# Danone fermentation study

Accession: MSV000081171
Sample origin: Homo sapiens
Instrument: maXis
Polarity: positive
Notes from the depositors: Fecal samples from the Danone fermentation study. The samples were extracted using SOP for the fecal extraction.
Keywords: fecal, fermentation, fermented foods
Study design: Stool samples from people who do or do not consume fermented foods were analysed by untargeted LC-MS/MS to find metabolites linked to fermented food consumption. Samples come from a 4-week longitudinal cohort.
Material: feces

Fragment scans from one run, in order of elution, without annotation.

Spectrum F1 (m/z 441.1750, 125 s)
117.8415 87
140.9862 62
150.0703 60
184.0940 76
185.0439 107
233.0758 78
253.0927 56
257.1024 87
289.0279 56
321.1276 56
353.1197 53
390.6701 55
426.2631 62
435.2274 56
438.6505 65
439.1553 60
439.1870 87
441.1723 999

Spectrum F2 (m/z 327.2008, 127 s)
89.0597 493
90.0625 98
131.0699 49
133.0868 448
135.0982 85
165.0561 49
177.1116 314
193.1329 78
213.1221 51
223.1456 73
239.1477 108
245.1314 72
263.1404 110
309.1325 60
309.1806 253
325.1353 82
325.1712 109
327.1983 999

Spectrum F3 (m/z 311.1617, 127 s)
83.0825 54
146.9972 49
181.0741 52
193.0982 104
206.0502 46
209.1308 78
211.1059 99
217.1421 54
221.0851 67
224.0699 55
237.1077 46
259.1179 60
265.2348 52
267.1577 49
293.1574 99
309.1270 70
309.1821 148
311.1592 999

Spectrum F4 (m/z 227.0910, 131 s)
95.0477 57
107.0469 129
110.0365 55
114.9744 83
123.0457 81
140.0436 109
155.0688 640
162.1571 74
173.0758 243
180.1941 74
181.0496 875
182.0538 109
183.1050 70
184.0231 55
184.9815 83
197.0208 72
209.0771 313
227.0927 999

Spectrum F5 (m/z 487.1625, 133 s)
105.0300 36
168.1399 35
189.0447 33
209.0768 676
210.0829 58
219.0529 33
243.0574 43
275.0946 33
298.1124 45
299.1428 56
301.0713 999
302.0725 174
303.0723 40
303.1092 50
313.0858 43
397.1429 33
481.0399 34
484.2310 49

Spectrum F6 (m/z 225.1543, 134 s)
83.0493 49
110.0615 44
114.9563 37
122.0633 32
126.0835 31
139.9102 30
143.1022 35
147.1147 33
149.0966 55
153.0730 35
159.9445 33
163.0736 31
171.0770 38
179.1558 310
181.0517 36
198.1393 36
207.1486 999
208.1537 134

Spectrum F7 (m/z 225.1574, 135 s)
91.0901 13
95.0862 12
117.0381 10
149.0980 11
165.0917 18
168.0743 16
177.0546 10
179.1550 71
192.0411 17
193.0375 11
201.1577 13
207.1057 35
207.1486 294
208.1505 49
209.1574 15
210.1442 13
214.0947 11
225.1590 999

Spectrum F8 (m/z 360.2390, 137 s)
99.0384 80
102.0902 112
105.0361 84
123.1155 89
142.9716 75
146.1173 159
159.0696 207
163.0748 526
180.1057 73
189.0814 86
191.0848 86
200.1304 80
246.1044 75
264.0964 86
274.1113 105
343.1107 73
358.2630 75
360.2372 999

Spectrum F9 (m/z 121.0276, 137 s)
96.9935 86
107.0123 55
121.0284 999

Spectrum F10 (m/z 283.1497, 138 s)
97.0622 24
100.0743 31
124.1198 24
143.1003 41
178.0628 25
185.1454 34
202.1021 44
205.1208 29
210.0836 23
243.1492 90
247.1210 32
248.1458 26
261.0664 26
264.0508 23
265.1407 155
266.1414 23
281.1380 54
283.1509 999

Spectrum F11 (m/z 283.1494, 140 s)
109.0613 19
143.0968 31
156.1029 20
166.0766 17
189.0538 23
201.0470 16
203.1063 18
207.1075 27
208.1354 16
225.1192 19
236.0913 25
243.1488 64
249.1423 19
259.1613 21
265.1381 127
266.1441 46
281.1393 54
283.1510 999

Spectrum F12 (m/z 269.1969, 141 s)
82.0653 34
89.1076 35
112.0864 795
144.0822 34
155.0740 34
178.0478 42
178.1070 39
187.1178 39
191.0485 34
204.1426 38
231.1552 37
232.1054 43
235.0558 47
250.1117 80
251.0895 51
251.1236 65
255.7492 40
269.1957 999

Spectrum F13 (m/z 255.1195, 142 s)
84.0831 98
86.1015 70
102.0924 80
112.0871 70
123.1175 126
142.0119 63
151.0714 65
160.9764 82
176.0679 119
177.0827 67
190.9724 63
193.1387 145
218.0948 65
222.0846 65
234.0947 80
234.9114 76
236.1190 78
255.1219 999

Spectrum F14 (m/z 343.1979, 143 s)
99.0466 53
105.0350 217
137.0681 53
145.0478 175
149.9855 54
163.0755 999
164.0798 200
169.0676 56
181.0487 263
197.0976 75
202.1098 231
203.1092 101
228.1843 59
243.1436 140
270.0641 53
309.0613 53
341.1573 64
341.1946 83

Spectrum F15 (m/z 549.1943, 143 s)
130.1227 45
185.0378 56
233.0773 96
261.1035 45
268.0771 43
283.1425 42
323.1478 70
333.1394 41
337.1041 999
338.1064 234
339.1111 132
365.1263 47
365.1515 48
387.1389 42
446.1567 57
546.2768 43
547.2368 65
549.1955 164

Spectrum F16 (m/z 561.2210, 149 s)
195.0330 31
213.0432 183
231.0540 474
233.0594 27
249.0638 400
250.0687 34
337.1078 37
387.1327 999
388.1327 178
389.1347 32
405.1400 97

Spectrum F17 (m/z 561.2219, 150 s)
167.0715 157
170.0723 107
195.0312 221
213.0427 284
217.0891 101
231.0573 269
249.0685 603
251.0789 107
321.1338 155
334.1301 129
337.1050 999
338.1041 193
341.1022 142
385.1662 152
387.1327 472
427.1480 99
544.1888 124
559.1747 127

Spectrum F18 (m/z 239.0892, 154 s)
95.0806 76
106.0362 52
109.0053 59
122.0616 85
139.0748 57
141.0897 64
146.0422 64
163.0789 220
169.0214 92
178.0932 83
181.0822 76
191.0430 83
194.0795 85
206.0419 71
215.0513 69
220.1433 59
221.0806 54
239.0885 999

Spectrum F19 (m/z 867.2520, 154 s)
131.0932 21
156.0108 365
158.0027 30
249.1095 106
251.1211 21
267.0899 23
267.1218 92
285.0208 999
286.0260 109
287.0175 328
288.0176 31
296.1310 22
368.1790 22
579.1957 26
602.2286 32
605.2218 87
606.2286 23
610.6693 23

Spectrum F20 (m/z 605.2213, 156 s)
147.9897 59
167.0681 95
168.0737 64
206.0829 63
249.1232 106
255.0948 53
291.1168 114
295.1577 58
335.1465 67
337.1057 96
365.1381 201
366.1384 80
381.0553 56
434.2365 56
445.1849 122
567.3590 90
602.7280 53
605.2260 999

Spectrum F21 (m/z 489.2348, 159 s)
114.1038 143
129.9802 65
170.8545 49
185.0823 79
233.0836 87
239.0657 96
261.1085 158
272.1021 71
295.0971 63
297.0641 65
313.1073 158
331.1193 103
452.2116 63
471.2324 64
486.1698 51
486.2203 88
487.2275 97
489.2330 999

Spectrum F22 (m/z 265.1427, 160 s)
81.0692 53
119.0526 53
120.9757 65
123.0534 55
123.1179 107
183.1005 61
187.1169 51
188.1451 55
196.0467 51
201.1286 61
205.1454 53
222.1148 63
234.0922 82
247.1338 109
249.0655 57
249.1155 86
263.1827 51
265.1396 999

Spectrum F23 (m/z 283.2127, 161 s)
112.0868 701
113.0880 41
115.0805 22
123.0423 17
203.1478 17
207.1030 17
215.0211 18
219.1378 27
225.0702 15
229.1238 16
237.1492 16
239.0620 16
265.1402 15
266.1429 20
283.2142 999

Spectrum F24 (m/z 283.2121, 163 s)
101.0599 35
112.0876 769
115.0755 44
123.0408 89
138.0638 35
157.9669 40
167.0673 88
168.1055 33
181.0493 132
182.0463 49
183.0982 32
195.0215 33
237.0278 94
238.0314 56
265.1425 118
265.1881 34
270.0609 55
283.2120 999

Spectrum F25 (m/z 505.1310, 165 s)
133.1026 158
138.1322 61
178.1086 63
191.1391 70
209.1537 186
235.1588 66
246.1379 66
265.1079 85
267.1576 173
275.1650 63
301.0892 80
337.0962 103
341.1905 80
361.1031 70
393.6675 74
503.1914 110
503.2513 104
505.1365 999

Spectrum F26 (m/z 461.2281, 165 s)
102.0916 113
137.0583 155
181.0451 167
188.0495 89
221.1349 103
225.0934 138
229.0904 89
267.1052 187
267.1528 91
285.1120 273
327.1146 96
329.1287 89
332.2170 86
361.1058 101
425.1525 86
450.1677 93
459.1733 96
461.2272 999

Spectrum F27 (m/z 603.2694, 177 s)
209.0483 35
227.0594 140
245.0701 355
246.0725 37
263.0800 407
264.0845 48
415.1635 999
416.1674 211
417.1672 32
433.1731 62

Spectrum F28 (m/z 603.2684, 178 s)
181.0519 20
209.0482 36
227.0600 161
245.0698 288
246.0729 35
263.0797 381
264.0810 31
415.1635 999
416.1685 230
417.1683 28
433.1768 50

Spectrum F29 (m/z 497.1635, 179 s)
169.0528 31
195.0718 34
222.1147 32
247.0683 30
265.1486 54
269.1389 28
307.1573 88
337.1043 74
341.1208 28
357.1204 50
367.1003 51
458.1524 28
459.1543 28
468.2614 32
479.1404 38
495.1704 36
495.2262 47
497.1606 999

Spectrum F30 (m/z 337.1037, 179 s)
101.0657 11
134.0651 17
173.0587 14
177.1365 11
179.1073 11
182.0764 10
201.0985 10
238.0304 11
245.0640 11
275.2131 12
303.2062 51
304.2193 15
314.1047 11
321.2184 58
327.2163 12
335.1447 24
335.1926 19
337.1038 999

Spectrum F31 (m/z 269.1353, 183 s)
107.0528 89
114.0601 81
125.0572 86
135.0809 120
139.1158 92
150.0934 89
163.1100 122
179.0964 89
195.0233 89
207.1373 103
209.1157 136
224.1308 89
247.0596 100
252.1173 106
267.1205 106
267.1529 295
267.1851 89
269.1351 999

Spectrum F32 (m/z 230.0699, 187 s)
77.0392 20
95.0530 20
105.0332 600
106.0361 55
145.0178 19
149.0600 260
150.0632 176
160.9910 58
163.0277 113
179.0006 110
181.0396 68
197.0123 260
207.0553 77
212.0994 70
215.0223 370
216.0245 27
225.0653 89
230.0697 999

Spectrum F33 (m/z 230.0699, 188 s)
77.0372 31
95.0496 27
105.0336 590
106.0375 84
145.0179 31
149.0591 286
150.0630 198
160.9909 56
163.0264 76
179.0020 137
181.0392 61
197.0108 248
207.0506 41
212.0975 56
215.0230 374
216.0273 35
225.0640 75
230.0697 999

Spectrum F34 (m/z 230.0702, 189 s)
77.0399 24
105.0335 657
106.0346 61
137.0146 28
149.0599 317
150.0634 248
160.9899 51
163.0272 77
179.0009 99
181.0361 77
197.0134 269
198.0129 38
207.0513 44
212.0977 54
215.0215 458
216.0254 42
225.0667 40
230.0705 999

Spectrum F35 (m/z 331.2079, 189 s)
105.0327 47
149.0589 577
165.0925 35
174.8476 31
181.0484 22
201.0377 21
220.1073 22
230.0720 46
231.1366 24
247.0905 31
295.1893 26
297.1828 26
310.0842 22
312.1921 22
313.0785 25
313.1527 22
329.1976 58
331.2094 999

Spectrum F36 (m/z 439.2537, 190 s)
89.0599 196
102.0677 25
124.0804 29
133.0850 202
155.0998 23
166.0888 77
177.1121 71
188.1023 48
199.1259 56
221.1351 67
233.0786 999
265.1577 26
283.0241 54
437.1226 21
437.2056 26
437.2318 43

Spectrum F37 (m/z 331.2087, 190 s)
82.0715 17
105.0337 66
130.0672 18
135.0811 28
149.0588 359
149.1897 17
150.0633 26
187.0772 20
199.1135 17
204.0476 20
207.1028 20
224.1759 22
230.0718 22
242.0918 26
246.0788 17
329.1461 40
329.1941 121
331.2104 999

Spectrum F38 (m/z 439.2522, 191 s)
89.0598 142
116.0709 24
133.0832 64
144.0785 23
151.0411 27
155.0996 27
166.0911 27
177.1099 135
179.0011 22
181.0617 24
188.1075 53
199.1259 33
233.0780 999
239.1478 26
262.1187 23
347.1677 23
437.1407 29
437.2554 79

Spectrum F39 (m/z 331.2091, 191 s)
105.0345 25
109.0981 18
133.0661 22
145.0974 20
149.0592 461
150.0612 31
163.1174 26
181.0836 27
191.0056 18
200.1018 20
209.0813 46
214.1524 18
230.0735 20
267.1188 21
268.0930 18
329.1421 44
329.1898 123
331.2101 999

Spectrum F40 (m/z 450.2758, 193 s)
87.0473 106
89.0597 523
102.0706 330
111.0665 91
124.0808 156
126.0921 78
133.0613 135
133.0847 999
155.1004 282
177.1122 539
192.0789 132
199.1214 165
221.1362 358
223.1319 93
233.0763 130
243.1597 126
280.0913 85
429.2491 82

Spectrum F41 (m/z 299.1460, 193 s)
105.0304 63
140.0732 67
145.0162 59
152.0407 73
155.1095 61
163.0670 71
175.0296 75
189.0851 71
193.0629 65
193.1542 67
215.0176 63
233.1149 61
233.1705 130
263.1666 77
279.1567 116
283.1506 75
297.2086 61
299.1465 999

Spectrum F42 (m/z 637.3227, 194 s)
256.1095 53
271.1422 96
285.1566 85
323.1547 81
323.1773 101
337.1144 67
343.1658 494
344.1717 999
345.1720 161
413.1180 62
447.1034 67
469.2523 191
470.2571 61
512.2380 122
513.2456 74
633.8401 197
634.3498 214
637.3234 998

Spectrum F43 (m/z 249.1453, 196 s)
106.0384 60
107.0883 71
125.0970 112
126.0894 60
139.1132 71
158.0157 65
175.1461 63
190.0966 85
202.1705 65
204.0593 93
205.1249 82
206.1593 123
209.0721 142
215.1665 63
219.1032 74
220.0932 139
231.0648 74
249.1473 999

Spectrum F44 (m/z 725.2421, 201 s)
136.0796 42
181.0466 92
193.0512 60
202.1230 59
303.0879 73
325.0948 50
325.1502 46
365.1407 44
405.1913 48
473.2141 59
496.1751 44
604.6934 42
721.3996 242
721.8935 247
722.3988 239
722.8940 85
723.3748 42
725.2430 999

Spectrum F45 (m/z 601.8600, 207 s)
89.0602 438
133.0844 576
144.0739 169
177.1129 372
178.1146 128
188.1027 131
251.0789 121
320.6756 123
325.1182 121
391.1905 141
591.3761 148
591.8802 148
593.3494 289
593.8411 159
594.3443 252
599.3754 370
599.8888 184
601.8623 999

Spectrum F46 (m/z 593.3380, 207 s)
89.0589 108
133.0843 107
144.0799 47
166.0864 92
177.1111 107
283.1703 63
285.1568 65
307.1676 112
343.1646 999
344.1703 365
345.1772 225
466.2340 63
468.2480 144
469.2541 113
470.2627 95
471.2670 50
591.3181 792
593.3323 910

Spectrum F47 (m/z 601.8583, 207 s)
89.0595 883
133.0856 999
166.0824 247
198.9014 200
232.0985 263
232.1284 284
233.0818 221
296.1461 247
305.1623 300
337.1096 205
404.1589 205
467.1668 205
489.2214 263
568.5483 237
591.3699 289
593.3456 841
599.9020 231
601.8619 747

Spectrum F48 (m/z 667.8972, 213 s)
87.0425 366
89.0601 495
105.0323 276
133.0857 739
157.0877 349
159.0838 300
185.0740 268
269.1108 317
277.0770 366
279.1001 284
337.1026 276
371.2138 382
656.8979 447
657.4025 577
659.4042 349
665.2914 349
665.4133 674
667.8971 999

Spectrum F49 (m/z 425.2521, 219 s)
97.0652 42
135.0819 40
147.1194 58
163.0750 42
166.0825 52
191.0728 40
214.1481 43
248.0895 37
282.0496 40
315.0976 42
325.1787 44
349.1554 37
385.9042 44
423.0301 48
423.2018 171
423.2224 175
423.2574 96
425.2507 999

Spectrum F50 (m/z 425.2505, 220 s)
149.0578 57
151.0755 38
163.0751 49
173.1356 38
184.0574 39
188.0649 37
199.1021 37
258.0632 49
303.1100 54
307.1147 45
329.1658 38
334.1243 37
375.1385 37
387.2142 55
402.6635 37
423.1931 90
423.2352 315
425.2525 999

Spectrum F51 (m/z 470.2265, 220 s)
166.0470 39
167.0812 43
173.1324 36
181.1048 36
213.1050 59
233.0767 41
261.1105 55
264.1458 40
266.1180 36
317.1495 55
345.1450 999
346.1491 102
351.2110 34
435.2918 33
467.2911 36
468.2165 39
468.2544 33
470.2264 193

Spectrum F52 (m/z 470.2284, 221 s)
125.0983 202
203.1540 111
237.1842 118
257.0646 143
261.1066 359
280.1384 122
287.1343 146
295.1872 122
339.1911 122
345.1454 999
346.0825 181
346.1474 233
422.2162 153
467.2305 268
467.2665 352
468.2004 125
468.2705 209
468.3145 129

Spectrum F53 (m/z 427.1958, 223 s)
88.0892 46
117.0812 59
120.0821 72
123.0798 67
124.1166 53
126.0978 53
162.0862 46
169.0672 45
197.0140 62
209.0831 84
239.1230 51
262.1518 48
275.1512 49
299.1191 48
394.2358 53
425.2164 294
425.3065 69
427.1924 999

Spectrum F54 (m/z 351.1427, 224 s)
149.0641 106
150.0708 79
193.1341 66
196.0960 106
207.0601 62
219.1501 59
224.1275 234
225.1299 102
233.1093 74
245.1476 68
249.1522 64
301.0055 60
306.0893 62
316.1864 70
334.2034 125
349.1607 151
349.1980 710
351.1415 999

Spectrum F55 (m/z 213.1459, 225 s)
106.0349 106
122.0206 45
130.0845 85
134.0519 57
146.0940 64
149.0591 134
150.0633 217
156.1063 60
169.0888 55
176.1150 49
189.0413 42
189.0814 70
191.0531 74
193.0975 64
195.1330 55
200.0866 45
202.0681 49
213.1468 999

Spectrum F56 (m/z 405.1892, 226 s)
125.0617 48
125.0941 90
143.0688 51
151.0769 50
163.0655 60
189.1246 41
199.0999 48
217.0371 41
217.1114 39
227.1263 259
269.1389 57
369.2116 46
385.2142 102
387.2064 342
388.2008 110
403.2076 58
403.2380 72
405.1899 999

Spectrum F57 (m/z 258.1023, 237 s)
105.0341 137
106.0391 62
117.0908 88
160.9902 50
163.0735 256
164.0777 149
179.0025 117
191.0621 37
197.0128 426
197.0841 332
198.0151 27
206.0902 120
209.0687 67
215.0233 503
216.0205 57
233.0319 37
240.1389 46
258.1014 999

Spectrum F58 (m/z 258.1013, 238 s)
105.0330 223
106.0364 45
117.0889 60
154.0759 37
157.0502 49
160.9929 56
163.0749 270
164.0797 308
179.0032 207
191.0602 65
197.0131 380
197.0831 273
206.0870 177
209.0724 78
215.0226 551
233.0347 61
240.1258 36
258.1012 999

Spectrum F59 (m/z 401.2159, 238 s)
83.0835 191
95.0866 153
111.0834 215
125.0960 175
153.0896 99
157.0860 193
163.0784 136
189.1125 210
213.1113 171
215.0175 103
227.1287 237
231.0979 94
273.1029 94
296.1016 107
297.1412 96
399.1394 136
399.1924 118
401.2129 999

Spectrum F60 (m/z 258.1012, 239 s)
105.0322 187
106.0361 42
117.0912 91
160.9881 96
163.0774 201
164.0772 266
179.0024 197
191.0565 69
197.0123 341
197.0861 156
198.0156 48
206.0955 51
209.0648 48
215.0211 394
233.0367 47
239.1285 51
240.1257 73
258.1019 999

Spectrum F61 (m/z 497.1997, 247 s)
115.8709 36
117.0713 56
172.0555 24
175.1108 31
207.1038 28
259.0949 999
260.0960 146
261.1100 633
262.1149 90
288.1169 24
377.1550 55
385.1717 33
437.1422 26
437.1792 62
495.2174 31
495.2923 83
495.4408 31
497.2014 621

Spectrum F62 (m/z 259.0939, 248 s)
247.1592 6
259.0939 999

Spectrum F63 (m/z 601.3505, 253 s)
107.0493 353
126.1272 30
133.0631 85
163.0782 31
189.1257 201
213.1420 32
261.1057 128
279.1578 34
283.1693 999
284.1685 284
285.1739 37
303.1653 45
333.1639 48
365.1379 205
366.1494 67
406.1528 32
599.2507 51
599.3472 33

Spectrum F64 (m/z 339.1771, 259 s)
163.0763 35
337.1041 999
339.1752 101

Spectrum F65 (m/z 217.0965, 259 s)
178.9996 242
185.1120 450
191.0825 285
195.0509 252
200.1173 231
205.0098 242
215.0243 999

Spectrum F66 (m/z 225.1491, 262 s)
109.0626 72
123.0792 83
129.0554 69
139.0511 62
147.0729 78
149.0600 62
153.0865 69
169.1204 65
195.1050 67
203.0587 65
203.1102 136
204.1204 65
207.0321 81
207.1355 108
210.9616 78
212.1118 76
223.0783 99
225.1483 999

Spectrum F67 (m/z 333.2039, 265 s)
81.0721 62
121.0290 81
147.1065 45
149.0596 964
150.0602 73
194.1313 49
201.0470 54
211.0765 46
215.0208 48
277.2091 77
288.1311 51
299.0468 51
305.1749 43
312.3277 49
314.0505 48
317.2250 49
331.1943 123
333.2017 999

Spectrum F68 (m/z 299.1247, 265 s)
91.0570 58
102.9712 46
107.0454 75
120.0874 44
123.1074 58
127.1144 49
141.0920 47
149.0135 49
165.0818 47
167.1115 69
185.0805 55
213.1223 62
233.0768 55
240.1143 58
253.2413 49
279.2311 113
280.2315 62
299.1277 999

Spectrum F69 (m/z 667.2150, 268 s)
337.1049 500
338.1086 119
353.0504 31
353.0988 999
353.2265 35
354.1025 238
355.1054 29
665.3970 21

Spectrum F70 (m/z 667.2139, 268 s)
155.0771 29
275.1741 43
337.1035 561
337.1998 36
338.1031 97
339.1006 35
351.2170 57
353.1010 999
353.2341 70
354.1047 171
354.2337 36
355.1050 29
542.2361 24
547.0052 24
664.3627 34
665.2938 24
665.3680 31
665.4333 24

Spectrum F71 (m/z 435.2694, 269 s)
133.0289 72
133.0781 77
147.1144 96
153.1008 66
157.0993 72
246.9228 70
254.0966 64
267.2020 70
335.2089 70
337.1190 72
337.9794 94
365.1414 77
397.2929 68
400.2887 77
407.1253 72
433.2180 166
433.2593 166
435.2740 999

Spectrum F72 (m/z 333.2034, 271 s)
95.0879 34
125.0941 48
149.0600 999
150.0612 68
156.0034 26
157.1180 30
179.0725 30
187.1069 29
195.0223 26
197.0049 33
228.0668 26
271.0977 28
279.2336 43
303.0200 31
317.2196 26
331.1404 26
331.1906 54
333.2026 367

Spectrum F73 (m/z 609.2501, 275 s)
157.1038 55
199.1163 48
227.1464 94
261.1070 62
337.1081 126
349.2024 52
369.0941 51
369.1208 55
429.2008 102
440.3913 127
465.2324 59
489.2063 128
549.2220 79
550.2364 50
607.2629 88
607.3339 131
607.3983 57
609.2560 999

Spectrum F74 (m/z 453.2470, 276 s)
140.0707 42
158.0788 53
159.0804 41
183.0900 43
201.1694 40
227.0597 47
276.2088 43
305.1594 43
305.2189 41
361.1568 40
393.2298 40
399.3210 40
414.3022 71
429.0226 62
434.3403 50
451.2483 101
451.3551 39
453.2433 999
